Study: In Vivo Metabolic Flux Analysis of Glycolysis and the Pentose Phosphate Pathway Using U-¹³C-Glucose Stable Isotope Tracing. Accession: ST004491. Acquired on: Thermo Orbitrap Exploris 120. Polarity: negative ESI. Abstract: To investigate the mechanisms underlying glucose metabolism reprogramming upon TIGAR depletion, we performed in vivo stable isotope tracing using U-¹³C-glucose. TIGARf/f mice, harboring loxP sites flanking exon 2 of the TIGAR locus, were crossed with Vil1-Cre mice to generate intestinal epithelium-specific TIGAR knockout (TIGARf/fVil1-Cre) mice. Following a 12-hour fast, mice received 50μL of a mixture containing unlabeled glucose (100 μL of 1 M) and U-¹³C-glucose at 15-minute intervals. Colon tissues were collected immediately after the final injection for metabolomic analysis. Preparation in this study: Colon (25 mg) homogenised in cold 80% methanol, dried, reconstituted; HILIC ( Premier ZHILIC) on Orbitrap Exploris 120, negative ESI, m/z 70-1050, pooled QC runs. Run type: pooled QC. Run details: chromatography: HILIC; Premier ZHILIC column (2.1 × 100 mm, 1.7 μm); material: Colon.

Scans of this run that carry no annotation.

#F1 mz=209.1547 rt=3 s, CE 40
59.007 / 5%; 61.989 / 14%; 183.176 / 7%; 194.196 / 5%; 202.079 / 17%; 203.086 / 15%; 209.155 / 100%

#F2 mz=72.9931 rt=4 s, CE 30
73.030 / 100%

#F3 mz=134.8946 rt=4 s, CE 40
66.010 / 15%; 92.026 / 1%; 93.021 / 6%; 99.926 / 3%; 108.032 / 7%; 108.039 / 1%; 115.108 / 1%; 134.895 / 100%

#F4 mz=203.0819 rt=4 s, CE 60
59.014 / 100%; 117.929 / 8%; 201.072 / 66%

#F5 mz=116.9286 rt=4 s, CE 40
65.968 / 6%; 71.075 / 5%; 74.025 / 9%; 81.005 / 5%; 90.010 / 37%; 100.926 / 100%

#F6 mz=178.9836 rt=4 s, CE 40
53.970 / 11%; 71.014 / 15%; 87.009 / 28%; 99.009 / 18%; 125.836 / 10%; 154.947 / 11%; 161.046 / 20%; 178.984 / 100%

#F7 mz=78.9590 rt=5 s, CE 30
78.919 / 100%; 78.960 / 13%; 79.018 / 55%

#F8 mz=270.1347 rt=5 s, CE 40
139.077 / 4%; 201.072 / 28%; 202.079 / 98%; 202.978 / 3%; 203.087 / 100%; 203.949 / 3%; 223.135 / 3%; 270.136 / 10%

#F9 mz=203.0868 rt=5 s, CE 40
59.014 / 58%; 194.782 / 3%; 201.072 / 32%; 203.087 / 100%

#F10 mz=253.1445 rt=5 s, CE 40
145.911 / 3%; 197.844 / 3%; 201.071 / 37%; 202.079 / 100%; 203.087 / 98%; 209.155 / 22%

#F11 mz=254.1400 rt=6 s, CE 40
167.071 / 15%; 180.067 / 29%; 194.927 / 4%; 197.070 / 3%; 201.071 / 37%; 202.079 / 100%; 202.974 / 3%; 203.087 / 97%; 215.173 / 3%; 218.853 / 3%;
254.140 / 19%

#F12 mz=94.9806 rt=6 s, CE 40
76.970 / 100%; 94.981 / 83%

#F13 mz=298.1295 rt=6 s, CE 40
59.916 / 3%; 201.072 / 30%; 202.079 / 100%; 203.051 / 4%; 203.087 / 98%; 227.777 / 3%; 276.009 / 3%; 298.130 / 11%

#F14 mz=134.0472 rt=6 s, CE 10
107.023 / 1%; 134.047 / 100%

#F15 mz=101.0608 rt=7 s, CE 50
63.402 / 7%; 94.886 / 7%; 101.061 / 100%

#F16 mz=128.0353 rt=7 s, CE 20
85.279 / 4%; 111.908 / 4%; 128.035 / 100%

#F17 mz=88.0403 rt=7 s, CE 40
57.569 / 7%; 88.040 / 100%

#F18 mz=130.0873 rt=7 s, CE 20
67.480 / 3%; 69.771 / 3%; 73.390 / 3%; 77.809 / 3%; 106.313 / 3%; 130.087 / 100%

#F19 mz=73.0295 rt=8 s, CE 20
50.282 / 100%

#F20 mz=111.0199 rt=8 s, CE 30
78.105 / 14%; 85.096 / 16%; 111.020 / 100%

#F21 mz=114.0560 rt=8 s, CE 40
97.931 / 16%; 114.056 / 100%

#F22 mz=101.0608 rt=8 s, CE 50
78.944 / 100%

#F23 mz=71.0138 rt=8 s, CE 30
63.562 / 36%; 71.014 / 100%

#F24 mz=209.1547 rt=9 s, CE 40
61.989 / 11%; 75.098 / 4%; 142.060 / 4%; 142.173 / 4%; 201.072 / 31%; 202.079 / 100%; 203.087 / 93%; 209.155 / 73%

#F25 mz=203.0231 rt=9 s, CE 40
58.910 / 7%; 59.014 / 100%; 67.089 / 7%; 201.071 / 60%; 203.024 / 22%

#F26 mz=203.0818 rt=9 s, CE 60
54.070 / 6%; 59.014 / 100%; 78.024 / 6%; 201.072 / 46%

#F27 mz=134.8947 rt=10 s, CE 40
66.010 / 15%; 92.026 / 2%; 93.021 / 7%; 99.926 / 5%; 108.032 / 9%; 126.981 / 1%; 134.895 / 100%

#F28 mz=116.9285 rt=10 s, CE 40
82.346 / 6%; 90.010 / 52%; 100.926 / 100%

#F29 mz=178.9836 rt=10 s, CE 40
59.014 / 18%; 87.009 / 37%; 117.021 / 14%; 161.045 / 19%; 178.984 / 100%

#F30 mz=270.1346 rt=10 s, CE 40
139.077 / 5%; 201.071 / 30%; 202.079 / 96%; 203.051 / 5%; 203.087 / 100%; 270.137 / 12%

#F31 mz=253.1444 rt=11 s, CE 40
79.964 / 4%; 201.072 / 29%; 202.079 / 93%; 203.087 / 100%; 209.155 / 30%

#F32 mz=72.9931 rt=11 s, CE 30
72.993 / 1%; 73.030 / 100%

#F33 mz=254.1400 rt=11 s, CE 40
106.004 / 3%; 167.072 / 11%; 180.067 / 22%; 197.070 / 5%; 201.072 / 31%; 202.079 / 95%; 203.087 / 100%; 210.160 / 5%; 254.141 / 14%

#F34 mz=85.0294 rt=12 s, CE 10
50.820 / 6%; 85.030 / 100%

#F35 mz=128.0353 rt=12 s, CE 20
62.925 / 4%; 70.512 / 4%; 79.853 / 5%; 93.671 / 5%; 103.724 / 5%; 128.036 / 100%

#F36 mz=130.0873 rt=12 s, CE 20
53.439 / 4%; 72.023 / 3%; 82.773 / 3%; 84.611 / 3%; 130.087 / 100%

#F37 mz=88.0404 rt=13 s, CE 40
57.904 / 8%; 75.462 / 8%; 80.388 / 9%; 81.189 / 9%; 88.041 / 100%

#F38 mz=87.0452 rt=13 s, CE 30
87.009 / 36%; 87.045 / 100%

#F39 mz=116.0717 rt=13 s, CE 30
99.926 / 58%; 116.072 / 100%

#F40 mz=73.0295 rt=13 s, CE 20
59.784 / 100%

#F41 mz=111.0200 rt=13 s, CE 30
75.879 / 12%; 111.020 / 100%

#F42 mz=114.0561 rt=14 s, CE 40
54.567 / 18%; 65.575 / 19%; 83.007 / 20%; 97.932 / 27%; 114.056 / 100%

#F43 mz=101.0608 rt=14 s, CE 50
65.044 / 7%; 88.020 / 8%; 101.061 / 100%

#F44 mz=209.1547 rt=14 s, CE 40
61.989 / 14%; 155.821 / 4%; 183.176 / 5%; 186.923 / 5%; 201.072 / 35%; 202.079 / 100%; 203.087 / 95%; 209.155 / 63%

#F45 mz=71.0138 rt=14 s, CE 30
71.014 / 100%

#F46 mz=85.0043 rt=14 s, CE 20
58.737 / 100%; 61.019 / 96%; 78.123 / 93%

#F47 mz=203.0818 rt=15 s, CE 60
59.014 / 100%; 70.897 / 6%; 144.850 / 6%; 157.846 / 6%; 158.173 / 6%; 201.071 / 43%

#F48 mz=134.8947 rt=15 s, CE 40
58.950 / 1%; 59.910 / 1%; 66.010 / 8%; 92.025 / 3%; 93.021 / 2%; 99.926 / 4%; 108.032 / 2%; 134.895 / 100%

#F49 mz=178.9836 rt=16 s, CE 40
87.009 / 38%; 161.046 / 28%; 178.985 / 100%

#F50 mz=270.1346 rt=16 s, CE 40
138.069 / 5%; 139.077 / 6%; 150.104 / 4%; 201.072 / 36%; 202.079 / 100%; 203.087 / 97%; 207.104 / 5%; 270.136 / 18%

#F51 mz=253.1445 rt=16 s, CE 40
86.012 / 4%; 109.140 / 4%; 201.071 / 35%; 202.079 / 100%; 203.087 / 95%; 203.871 / 4%; 209.154 / 35%

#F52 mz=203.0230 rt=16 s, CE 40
59.014 / 100%; 71.042 / 5%; 117.931 / 5%; 118.840 / 5%; 128.152 / 5%; 201.072 / 39%; 203.024 / 16%

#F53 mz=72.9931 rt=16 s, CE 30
73.030 / 100%

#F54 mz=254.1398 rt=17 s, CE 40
140.948 / 3%; 167.072 / 10%; 180.067 / 24%; 197.069 / 4%; 201.072 / 24%; 202.079 / 100%; 203.086 / 97%; 210.159 / 4%; 254.138 / 17%

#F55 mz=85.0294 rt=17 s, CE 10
57.993 / 9%; 85.030 / 100%

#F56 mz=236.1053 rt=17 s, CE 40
59.014 / 47%; 60.899 / 3%; 177.093 / 3%; 191.985 / 3%; 192.115 / 6%; 194.982 / 5%; 201.072 / 29%; 202.079 / 100%; 203.087 / 81%; 234.112 / 3%;
236.106 / 9%

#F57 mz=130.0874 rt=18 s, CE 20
57.849 / 3%; 76.756 / 3%; 101.460 / 3%; 104.785 / 3%; 130.087 / 100%

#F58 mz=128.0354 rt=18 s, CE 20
54.572 / 4%; 57.486 / 4%; 111.272 / 5%; 128.036 / 100%

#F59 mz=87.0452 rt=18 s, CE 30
52.748 / 27%; 72.291 / 29%; 80.368 / 25%; 87.045 / 100%

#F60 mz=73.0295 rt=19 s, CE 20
60.107 / 100%; 70.731 / 90%
